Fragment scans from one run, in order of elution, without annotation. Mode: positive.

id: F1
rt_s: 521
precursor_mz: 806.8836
msms:
  86.0961: 520
  131.1172: 102
  249.1232: 593
  277.1181: 999
  390.2023: 240
  407.2283: 721
  704.2680: 38
  798.8723: 347

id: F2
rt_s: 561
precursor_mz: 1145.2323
msms:
  226.1177: 60
  277.1179: 444
  380.1825: 143
  390.2019: 176
  474.1868: 999
  493.2667: 72
  503.2150: 75
  616.2977: 139
  1108.5494: 76
  1145.2318: 995

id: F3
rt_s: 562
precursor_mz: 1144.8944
msms:
  226.1189: 58
  277.1181: 407
  282.1805: 71
  380.1814: 131
  390.2030: 160
  474.1870: 995
  503.2160: 78
  616.3010: 142
  1108.5544: 81
  1144.8989: 999

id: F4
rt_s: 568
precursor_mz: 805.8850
msms:
  86.0965: 714
  277.1181: 999
  407.2299: 282
  797.3740: 485

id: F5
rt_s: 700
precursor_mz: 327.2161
msms:
  81.0696: 127
  137.0594: 999
  161.0953: 42
  277.1793: 905

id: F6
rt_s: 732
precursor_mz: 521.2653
msms:
  86.0969: 43
  104.1071: 129
  184.0735: 999
  361.2733: 71
  479.1873: 138

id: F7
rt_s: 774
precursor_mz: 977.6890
msms:
  104.1065: 851
  105.1099: 42
  124.9997: 13
  184.0729: 293
  258.1101: 11
  478.3286: 33
  482.3596: 999
  483.3630: 267
  496.3390: 356
  977.6906: 635

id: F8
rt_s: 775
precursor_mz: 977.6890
msms:
  104.1064: 833
  105.1099: 47
  124.9995: 12
  184.0727: 276
  478.3277: 27
  482.3591: 999
  483.3624: 254
  496.3384: 336
  977.6880: 635

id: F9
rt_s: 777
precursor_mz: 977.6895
msms:
  104.1065: 842
  105.1099: 47
  184.0727: 287
  478.3280: 29
  482.3596: 999
  483.3628: 256
  496.3385: 343
  975.7032: 10
  977.6891: 635

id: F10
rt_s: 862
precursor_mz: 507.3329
msms:
  86.0960: 119
  104.1065: 999
  124.9993: 113
  184.0729: 377

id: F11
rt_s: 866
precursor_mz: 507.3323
msms:
  86.0958: 115
  104.1064: 999
  124.9992: 110
  184.0726: 386

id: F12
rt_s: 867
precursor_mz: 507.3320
msms:
  86.0958: 121
  104.1063: 999
  124.9992: 113
  184.0724: 380

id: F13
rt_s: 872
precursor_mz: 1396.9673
msms:
  142.0246: 12
  466.3275: 999
  931.6461: 287
  1396.9658: 114

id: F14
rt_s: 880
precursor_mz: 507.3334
msms:
  86.0958: 122
  104.1064: 999
  124.9993: 122
  184.0726: 407

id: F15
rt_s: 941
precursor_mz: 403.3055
msms:
  73.0281: 17
  99.1166: 13
  121.0644: 34
  136.0611: 772
  171.1374: 999
  358.2960: 32

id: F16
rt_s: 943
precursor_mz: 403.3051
msms:
  73.0276: 17
  99.1170: 10
  121.0640: 26
  136.0611: 623
  171.1372: 999

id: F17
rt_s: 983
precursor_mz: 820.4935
msms:
  137.0596: 173
  184.0730: 999
  196.0735: 78
  249.1850: 137
  277.1797: 604
  411.3263: 97
  635.4890: 52
  802.4854: 93
  818.5875: 127
  820.4951: 271

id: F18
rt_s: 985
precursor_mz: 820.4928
msms:
  111.0436: 36
  137.0599: 209
  184.0728: 999
  196.0734: 66
  249.1846: 159
  277.1797: 598
  411.3260: 108
  802.4844: 87
  818.5903: 133
  820.4950: 283

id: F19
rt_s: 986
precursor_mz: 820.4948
msms:
  86.0957: 35
  137.0593: 190
  184.0728: 999
  196.0724: 86
  249.1842: 138
  277.1793: 608
  617.4730: 75
  802.4816: 109
  818.5828: 138
  820.4931: 274

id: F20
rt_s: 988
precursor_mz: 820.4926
msms:
  111.0440: 51
  137.0594: 268
  184.0728: 999
  196.0730: 98
  249.1843: 241
  277.1794: 887
  617.4761: 118
  802.4872: 144
  818.5873: 124
  820.4927: 457

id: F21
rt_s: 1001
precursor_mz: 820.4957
msms:
  137.0593: 233
  184.0730: 999
  196.0735: 93
  231.1739: 111
  249.1841: 205
  277.1795: 930
  617.4767: 122
  802.4847: 151
  818.5841: 107
  820.4941: 447

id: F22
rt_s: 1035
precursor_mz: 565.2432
msms:
  420.2300: 53
  452.2215: 58
  503.2434: 148
  521.2541: 103
  565.2430: 999

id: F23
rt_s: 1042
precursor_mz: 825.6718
msms:
  86.0961: 16
  175.1113: 70
  184.0731: 551
  191.1062: 406
  201.1279: 15
  215.1424: 24
  395.3308: 224
  413.3405: 999

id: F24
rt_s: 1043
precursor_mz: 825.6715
msms:
  86.0964: 22
  175.1122: 65
  184.0732: 673
  191.1066: 426
  196.0738: 56
  215.1438: 32
  241.1592: 15
  395.3310: 235
  413.3416: 999

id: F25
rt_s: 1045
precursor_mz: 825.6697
msms:
  86.0964: 37
  184.0733: 947
  191.1067: 435
  196.0737: 66
  395.3320: 204
  413.3416: 999

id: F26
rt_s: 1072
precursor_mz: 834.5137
msms:
  111.0435: 25
  137.0595: 114
  184.0731: 999
  249.1846: 93
  277.1797: 504
  617.4762: 65
  649.5039: 59
  802.4813: 55
  832.5695: 69
  834.5083: 237

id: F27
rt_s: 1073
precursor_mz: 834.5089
msms:
  86.0970: 31
  184.0735: 999
  249.1854: 102
  277.1802: 477
  617.4771: 51
  649.5030: 50
  832.5668: 60
  834.5115: 228

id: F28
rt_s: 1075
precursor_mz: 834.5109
msms:
  86.0962: 36
  137.0596: 117
  184.0731: 999
  249.1849: 104
  277.1800: 477
  617.4774: 54
  649.5042: 58
  802.4849: 54
  832.5739: 52
  834.5116: 224

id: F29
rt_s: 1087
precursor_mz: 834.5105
msms:
  137.0595: 173
  184.0730: 999
  231.1739: 77
  249.1844: 169
  277.1795: 874
  617.4764: 108
  649.5027: 93
  802.4849: 75
  832.5718: 49
  834.5110: 346

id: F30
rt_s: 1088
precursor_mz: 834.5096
msms:
  137.0594: 162
  184.0728: 999
  231.1741: 73
  249.1846: 145
  277.1795: 815
  341.3051: 46
  617.4772: 94
  649.5031: 87
  802.4838: 78
  834.5105: 320

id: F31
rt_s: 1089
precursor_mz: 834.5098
msms:
  137.0591: 143
  184.0727: 999
  231.1739: 69
  249.1844: 147
  277.1789: 776
  617.4739: 92
  649.5012: 85
  802.4813: 75
  832.5688: 48
  834.5087: 317

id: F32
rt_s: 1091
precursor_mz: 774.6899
msms:
  74.0595: 103
  124.9996: 30
  184.0727: 999
  344.3514: 831

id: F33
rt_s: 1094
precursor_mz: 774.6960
msms:
  74.0597: 88
  124.9988: 25
  184.0727: 999
  196.0722: 28
  344.3516: 712

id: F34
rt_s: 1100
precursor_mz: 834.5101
msms:
  86.0962: 37
  137.0593: 66
  184.0730: 999
  231.1743: 32
  277.1794: 321
  617.4774: 32
  649.5027: 35
  802.4854: 36
  832.5719: 29
  834.5109: 129

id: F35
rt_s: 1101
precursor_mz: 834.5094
msms:
  86.0962: 34
  137.0597: 70
  184.0733: 999
  231.1743: 34
  277.1800: 294
  617.4768: 35
  649.5046: 32
  802.4858: 29
  832.5728: 32
  834.5114: 113

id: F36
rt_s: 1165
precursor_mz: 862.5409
msms:
  104.1072: 46
  137.0596: 106
  184.0730: 450
  277.2167: 132
  305.2112: 663
  441.2964: 999
  645.5053: 96
  677.5329: 86
  830.5176: 65
  862.5409: 361

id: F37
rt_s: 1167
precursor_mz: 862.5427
msms:
  137.0595: 163
  184.0727: 552
  277.2165: 149
  305.2102: 964
  341.3058: 60
  441.2960: 999
  645.5077: 115
  677.5327: 111
  830.5141: 105
  862.5394: 505

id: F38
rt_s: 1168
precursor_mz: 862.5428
msms:
  137.0593: 152
  184.0733: 500
  277.2159: 159
  305.2105: 999
  341.3052: 54
  441.2966: 848
  645.5071: 148
  677.5328: 138
  830.5164: 104
  862.5402: 521

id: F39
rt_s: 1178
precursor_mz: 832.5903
msms:
  104.1065: 361
  132.1012: 207
  184.0724: 999
  276.1429: 34
  472.3597: 25
  624.4448: 22
  704.5034: 23
  786.5470: 146
  832.5852: 800

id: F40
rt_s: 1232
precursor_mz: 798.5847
msms:
  104.1069: 969
  132.1018: 319
  184.0731: 999
  795.6071: 47
  798.5844: 739

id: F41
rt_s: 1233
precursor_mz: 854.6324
msms:
  104.1067: 464
  132.1015: 157
  184.0732: 41
  854.6316: 999

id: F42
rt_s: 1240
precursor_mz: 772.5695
msms:
  104.1067: 999
  132.1016: 353
  184.0731: 349
  770.6027: 37
  772.5697: 516

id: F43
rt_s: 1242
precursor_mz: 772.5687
msms:
  104.1066: 999
  132.1015: 317
  184.0731: 333
  770.6000: 47
  772.5689: 718

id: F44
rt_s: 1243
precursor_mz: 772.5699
msms:
  104.1068: 999
  132.1019: 312
  184.0732: 313
  770.6015: 33
  772.5691: 653

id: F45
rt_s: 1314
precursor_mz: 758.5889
msms:
  86.0962: 43
  104.1072: 47
  184.0731: 999
  236.1498: 181
  276.2687: 279
  474.3788: 64
  520.3651: 160
  576.5342: 65
  738.5847: 104
  758.5902: 529

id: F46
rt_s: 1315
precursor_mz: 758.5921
msms:
  86.0968: 27
  184.0736: 999
  236.1490: 131
  276.2688: 275
  520.3625: 112
  738.5856: 125
  758.5925: 342

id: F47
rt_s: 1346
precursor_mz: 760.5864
msms:
  86.0964: 34
  184.0736: 999
  236.1498: 84
  758.5916: 107
  760.5897: 233

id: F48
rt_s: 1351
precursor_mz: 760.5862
msms:
  85.0282: 36
  184.0734: 999
  236.1497: 85
  498.3815: 36
  758.6031: 118
  760.5905: 251

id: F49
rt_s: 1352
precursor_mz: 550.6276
msms:
  81.0702: 35
  117.0706: 54
  137.0600: 123
  145.1021: 43
  171.1183: 41
  185.1327: 41
  277.1804: 102
  309.2206: 80
  550.6284: 999

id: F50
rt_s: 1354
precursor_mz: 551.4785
msms:
  91.0544: 456
  95.0859: 470
  117.0694: 694
  129.0705: 455
  137.0601: 650
  145.1008: 587
  159.1178: 543
  199.1477: 495
  277.1797: 653
  309.2213: 999

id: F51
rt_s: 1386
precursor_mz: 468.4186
msms:
  83.0853: 137
  97.1009: 152
  107.0858: 26
  135.1167: 21
  468.4203: 999

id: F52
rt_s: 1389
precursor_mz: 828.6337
msms:
  104.1069: 844
  132.1016: 295
  184.0739: 317
  826.5987: 31
  828.6346: 999

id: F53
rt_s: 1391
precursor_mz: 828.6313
msms:
  104.1068: 781
  132.1018: 279
  184.0735: 298
  826.5985: 25
  828.6340: 999

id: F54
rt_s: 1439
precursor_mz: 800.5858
msms:
  104.1064: 133
  132.1011: 46
  184.0726: 999
  238.0831: 20
  800.5902: 233

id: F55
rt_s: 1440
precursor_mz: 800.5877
msms:
  104.1063: 128
  132.1015: 43
  184.0728: 999
  238.0841: 22
  800.5910: 221

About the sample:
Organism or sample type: Orbicella faveolata
Mass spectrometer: impact II
Preparation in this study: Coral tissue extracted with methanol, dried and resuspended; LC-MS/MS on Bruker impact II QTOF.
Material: coral tissue extract
Time: Fall
Health: healthy (SCTLD absent)
Treatment: amoxicillin and epoxy
Setting: ECA
Project: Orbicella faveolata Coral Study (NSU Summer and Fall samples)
